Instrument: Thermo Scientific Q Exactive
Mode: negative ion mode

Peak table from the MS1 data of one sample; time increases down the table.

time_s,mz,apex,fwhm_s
158,282.985,3.0e4,4
159,132.900,2.2e5,4
159,137.892,1.9e5,4
159,115.004,6.6e4,16
159,171.831,5.2e4,9
159,280.076,5.1e4,3
159,138.890,4.5e4,4
159,130.992,4.2e4,9
159,252.045,3.8e4,5
159,191.858,3.8e4,5
159,211.036,3.7e4,10
159,128.045,3.4e4,54
159,125.036,3.3e4,71
159,329.923,2.8e4,7
159,199.715,2.8e4,5
159,186.958,2.8e4,5
160,99.009,1.7e5,25
160,166.051,1.2e5,18
160,171.832,1.2e5,10
160,196.811,9.4e4,7
160,139.998,8.8e4,12
160,156.866,6.3e4,6
160,250.048,4.1e4,5
160,151.874,3.9e4,5
160,174.839,1.8e5,5
160,172.842,1.5e5,5
160,154.869,9.4e4,7
160,332.916,5.7e4,8
160,166.833,5.3e4,12
160,173.829,4.9e4,8
160,151.061,3.0e4,35
161,141.070,2.9e5,17
161,140.964,1.9e5,5
161,176.836,4.7e4,5
161,199.896,3.1e4,5
161,162.020,3.0e4,40
161,193.815,2.9e5,7
161,140.994,1.9e5,10
161,136.862,1.2e5,29
161,157.863,7.2e4,7
161,203.799,5.0e4,7
161,179.842,4.2e4,8
162,142.991,6.7e4,13
162,266.804,5.3e4,7
162,227.016,4.6e4,15
162,210.842,4.5e4,8
162,242.042,3.5e4,16
162,228.026,3.3e4,20
162,312.908,2.9e4,29
162,165.067,2.7e4,8
163,121.944,1.0e5,14
163,268.801,8.0e4,8
163,191.859,5.6e4,4
163,127.997,5.2e4,36
163,270.798,5.0e4,8
163,143.868,3.0e4,4
163,179.038,1.2e5,10
163,189.861,8.8e4,8
164,140.963,2.9e5,8
164,177.845,4.2e4,11
164,141.868,3.0e4,11
164,187.861,7.6e4,9
164,163.840,5.8e4,9
164,165.837,4.8e4,8
164,189.858,4.7e4,9
164,193.013,3.3e4,5
165,114.031,5.6e4,7
165,118.030,3.6e4,180
165,220.032,2.9e4,5
166,143.021,2.1e5,37
166,144.992,3.8e4,89
166,97.004,3.0e4,7
166,139.020,3.4e4,39
167,202.026,5.9e4,28
167,299.006,4.4e4,26
167,103.025,4.2e4,22
167,222.937,3.6e4,22
167,182.921,2.9e4,13
168,314.946,4.1e4,28
169,140.964,2.9e5,10
169,166.994,3.4e4,178
170,83.050,4.1e4,10
170,159.869,3.1e4,26
171,155.010,3.2e5,8
171,127.001,2.0e5,32
172,155.874,2.2e5,26
172,157.872,9.1e4,22
172,88.998,6.4e4,5
172,120.988,3.6e4,5
172,164.005,3.5e4,5
172,121.073,3.5e4,6
172,157.994,3.1e4,26
173,174.992,7.3e4,32
173,138.860,6.4e4,25
173,203.023,5.8e4,33
173,180.923,1.4e5,26
173,160.935,1.2e5,23
173,115.021,4.8e4,10
173,232.975,3.1e4,25
173,96.009,3.1e4,34
173,171.027,3.0e4,12
174,165.038,1.3e5,23
174,164.042,6.9e4,18
174,137.991,4.4e4,28
174,168.013,3.2e4,8
175,583.203,3.6e4,14
175,140.963,2.9e5,5
175,88.997,7.5e4,13
175,218.006,7.3e4,31
175,133.031,7.0e4,8
175,182.922,4.4e4,15
175,345.016,3.0e4,20
175,170.082,2.8e4,32
176,157.871,4.9e4,30
176,202.029,2.8e4,27
177,140.964,2.8e5,2
177,582.199,1.2e5,15
177,133.051,5.2e4,31
177,91.029,3.8e4,14
177,166.014,3.4e4,28
177,193.108,2.7e4,13
177,254.015,1.9e5,34
177,164.004,1.1e5,4
177,190.036,7.0e4,25
177,219.077,4.6e4,14
177,99.020,2.8e4,28
178,177.077,9.5e4,21
178,222.030,5.6e4,9
178,204.064,3.6e4,6
178,134.866,2.7e5,23
178,253.031,1.0e5,31
178,236.005,8.7e4,39
178,181.009,7.4e4,27
178,165.069,5.7e4,6
178,216.088,4.3e4,10
178,191.092,3.6e4,36
179,254.080,2.2e5,7
179,244.100,1.6e5,10
179,179.038,1.4e5,21
179,158.939,9.2e4,29
179,285.086,8.1e4,8
179,300.106,7.8e4,10
179,328.078,6.6e4,8
179,249.049,5.3e4,7
179,158.989,5.2e4,35
179,118.066,4.9e4,10
179,158.061,4.4e4,10
179,88.998,4.4e4,11
179,216.041,3.4e4,7
179,161.036,3.3e4,19
179,219.101,3.0e4,9
179,146.082,1.7e5,8
179,162.056,1.6e5,8
179,116.051,1.1e5,7
179,159.939,4.5e4,26
179,437.214,3.7e4,4
179,286.067,2.9e4,5
180,88.040,1.3e5,16
180,322.077,4.2e4,8
180,124.984,3.8e4,23
181,144.045,1.0e5,14
181,165.056,5.7e4,23
181,83.001,4.4e4,5
181,120.987,3.6e4,5
181,243.103,4.1e4,9
182,305.023,6.2e4,25
182,125.024,2.8e4,34
182,141.071,2.8e5,4
182,140.964,2.4e5,4
182,143.991,1.3e5,24
182,363.203,3.5e4,23
182,224.023,3.1e4,26
183,116.044,6.2e4,195
183,263.012,4.5e4,24
183,176.983,3.7e4,25
183,101.981,3.2e4,22
184,175.025,1.5e5,14
184,234.976,8.0e4,37
184,328.984,4.0e4,20
184,283.972,2.9e4,14
184,140.963,2.6e5,8
184,246.981,1.1e5,22
184,236.971,3.8e4,24
184,254.851,2.8e4,13
185,151.026,2.2e5,8
185,286.974,4.2e4,20
185,270.942,3.6e4,17
186,204.971,9.0e4,17
187,120.987,4.6e4,79
187,295.050,4.5e4,10
187,187.107,3.3e4,103
187,74.024,1.1e5,46
187,341.076,4.6e4,13
187,401.097,4.5e4,9
188,365.037,2.9e4,9
188,139.015,3.2e4,41
189,182.922,4.2e4,12
190,116.035,2.4e5,17
190,186.104,2.2e5,180
190,114.936,1.2e5,24
190,315.181,2.9e4,22
191,271.228,5.1e4,72
191,229.144,3.4e4,52
191,173.956,3.1e4,11
191,288.013,3.1e4,6
191,311.975,3.1e4,5
191,269.964,3.0e4,4
191,79.957,2.3e5,4
191,102.020,9.5e4,43
191,144.067,5.5e4,20
191,121.072,4.6e4,32
191,113.989,3.0e4,101
192,131.084,1.1e5,7
192,215.104,3.5e4,8
192,126.020,3.4e4,24
192,113.036,3.2e4,21
193,319.094,1.9e5,13
193,322.069,1.5e5,9
193,497.172,9.9e4,6
193,349.081,6.2e4,7
193,215.129,3.8e4,11
193,349.187,3.8e4,26
193,92.025,2.8e4,7
193,162.982,2.7e4,56
193,259.073,2.0e5,12
193,141.071,1.3e5,5
193,181.029,8.6e4,6
193,83.001,4.9e4,8
193,273.098,3.9e4,11
193,163.061,3.8e4,13
193,269.139,3.1e4,49
193,105.955,3.1e4,8
194,181.014,1.0e5,8
194,143.915,6.1e4,34
194,132.030,4.3e4,7
194,231.124,4.2e4,12
194,133.014,4.1e4,13
194,157.025,4.0e4,5
194,83.050,3.4e4,11
194,169.062,3.0e4,5
194,384.088,2.4e5,8
194,171.066,2.3e5,9
194,167.021,1.7e5,6
194,199.038,1.5e5,6
194,175.061,1.3e5,40
194,337.044,1.3e5,6
194,184.958,1.1e5,6
194,105.019,1.1e5,9
194,350.109,1.1e5,8
194,173.057,1.1e5,6
194,201.113,1.0e5,11
194,250.068,9.4e4,5
194,238.088,8.3e4,5
194,475.190,7.4e4,5
194,527.134,7.4e4,4
194,238.091,7.2e4,5
194,173.093,7.2e4,5
194,200.020,6.5e4,6
194,149.045,6.0e4,7
194,125.097,6.0e4,36
194,207.956,5.9e4,5
194,261.098,5.6e4,6
194,276.054,5.5e4,4
194,247.119,5.4e4,21
194,279.095,5.2e4,5
194,425.171,5.2e4,3
194,172.025,5.1e4,6
194,215.067,4.7e4,3
194,199.061,4.6e4,14
194,257.103,4.6e4,10
194,196.073,4.4e4,6
194,185.045,4.2e4,11
194,127.052,4.2e4,8
194,230.103,4.1e4,8
194,177.040,3.8e4,13
194,156.030,3.5e4,6
194,141.092,3.5e4,85
194,206.049,3.4e4,5
194,139.051,3.3e4,20
194,195.033,3.3e4,4
194,167.046,3.3e4,6
194,157.014,3.1e4,6
194,287.114,3.1e4,13
194,531.084,3.1e4,4
194,266.082,2.9e4,6
194,286.141,2.9e4,3
194,155.035,2.8e4,55
195,96.960,2.9e5,5
195,305.045,2.9e5,4
195,271.004,2.6e5,8
195,154.966,2.2e5,5
195,187.061,2.1e5,13
195,219.087,2.0e5,8
195,173.045,1.8e5,21
195,278.070,1.8e5,4
195,231.087,1.5e5,17
195,131.084,1.5e5,29
195,157.051,1.4e5,62
195,125.007,1.2e5,7
195,217.108,1.1e5,11
195,203.092,1.0e5,17
195,263.113,1.0e5,6
195,127.077,9.7e4,12
195,182.997,9.0e4,5
195,360.071,8.7e4,5
195,213.077,7.4e4,61
195,215.056,7.3e4,7
195,199.969,7.3e4,4
195,217.072,7.2e4,10
195,200.986,7.1e4,5
195,299.092,7.0e4,5
195,168.981,6.8e4,5
195,150.023,6.5e4,6
195,106.981,6.2e4,5
195,249.098,6.0e4,8
195,145.062,5.6e4,6
195,229.072,5.3e4,6
195,250.039,5.1e4,4
195,235.082,4.9e4,12
195,153.000,4.5e4,5
195,182.046,4.3e4,5
195,243.087,4.3e4,6
195,319.140,4.0e4,10
195,333.043,3.7e4,3
195,198.992,3.7e4,3
195,262.002,3.6e4,2
195,245.066,3.3e4,5
195,120.988,3.2e4,5
195,454.198,3.1e4,2
195,138.056,3.0e4,15
195,233.067,2.9e4,4
195,135.895,2.8e4,11
195,159.066,3.0e5,50
195,99.006,2.5e5,18
195,135.030,2.3e5,9
195,71.013,1.7e5,10
195,122.976,1.7e5,8
195,249.022,1.4e5,5
195,201.040,6.7e4,6
195,125.004,5.9e4,7
195,229.108,5.8e4,12
195,203.056,5.7e4,19
195,124.991,4.9e4,8
195,95.980,4.4e4,31
195,247.082,4.2e4,8
195,259.082,3.4e4,9
195,194.997,3.3e4,5
195,81.953,3.0e4,5
195,167.002,3.0e4,8
196,159.030,3.2e5,10
196,101.061,1.7e5,79
197,136.892,9.1e4,14
197,138.971,8.1e4,15
197,179.056,5.4e4,12
197,121.972,3.2e4,10
197,239.023,2.9e4,8
197,227.092,2.7e4,37
197,134.895,2.9e5,14
197,252.055,1.9e5,7
197,238.039,7.9e4,15
197,191.056,5.6e4,14
197,155.108,4.3e4,170
197,146.054,3.1e4,5
198,173.082,2.3e5,16
198,161.045,2.2e5,54
198,194.906,7.9e4,23
198,143.035,6.6e4,33
198,158.009,6.2e4,21
198,193.108,2.9e4,67
198,85.029,3.3e5,56
198,201.077,1.4e5,31
198,76.970,7.0e4,26
198,248.973,2.8e4,79
199,80.917,4.7e4,86
199,149.061,4.7e4,135
199,96.977,3.1e4,54
200,205.072,2.1e5,24
200,226.019,7.5e4,22
200,298.156,4.2e4,47
200,375.202,3.1e4,47
200,154.087,2.9e4,22
200,82.030,1.4e5,65
200,313.165,3.0e4,43
201,265.083,5.9e4,16
201,181.966,5.9e4,35
201,120.987,3.9e4,16
201,131.043,3.1e4,30
201,154.940,2.9e4,58
201,118.023,2.7e4,8
202,171.139,2.1e5,118
202,227.202,8.7e4,108
202,430.390,8.1e4,53
202,136.991,7.4e4,81
202,185.155,6.4e4,69
202,280.957,3.2e4,28
202,295.264,2.8e4,60
203,156.001,1.4e5,67
203,226.075,9.8e4,23
203,301.217,7.3e4,68
203,142.998,5.0e4,10
